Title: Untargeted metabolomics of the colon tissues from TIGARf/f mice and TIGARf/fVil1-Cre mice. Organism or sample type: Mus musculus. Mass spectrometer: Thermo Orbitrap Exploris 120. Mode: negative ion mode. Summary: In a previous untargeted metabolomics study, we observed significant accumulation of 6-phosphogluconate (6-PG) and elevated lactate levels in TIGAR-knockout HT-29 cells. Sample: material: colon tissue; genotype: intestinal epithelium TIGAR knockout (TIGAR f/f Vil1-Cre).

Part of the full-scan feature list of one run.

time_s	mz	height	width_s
398	205.0354	1.1e6	4
398	655.1090	9.6e5	4
398	236.9880	3.7e5	8
399	112.0517	2.7e6	5
399	179.0561	8.9e5	3
399	115.0037	8.9e5	4
399	83.0251	5.5e5	2
399	677.0905	4.4e5	3
399	193.0247	3.5e5	1
399	141.0170	1.3e6	4
400	168.9894	1.1e6	7
400	134.0472	8.6e5	1
400	194.9058	4.5e5	3
401	74.0248	6.0e5	2
401	290.9677	1.2e6	3
401	87.0087	1.3e6	5
402	129.0194	1.1e6	3
402	622.9911	1.1e6	4
402	337.0405	4.8e5	4
402	402.9945	2.4e6	4
402	230.1510	4.6e5	6
402	173.0092	3.7e6	4
402	601.0092	2.0e6	4
402	134.0472	9.4e5	3
402	293.9972	4.7e5	4
402	154.9986	3.8e5	1
403	179.0561	9.0e5	18
403	638.9654	3.6e5	4
403	74.0248	6.2e5	3
403	115.0037	8.0e5	4
403	194.9058	5.3e5	3
403	639.1396	3.7e5	5
404	168.9894	9.9e5	3
404	112.0517	2.6e6	2
404	83.0251	5.9e5	6
405	116.9286	4.7e5	9
405	194.9058	8.6e5	2
406	115.0037	5.5e5	5
406	112.0517	2.4e6	7
407	141.0170	1.6e6	6
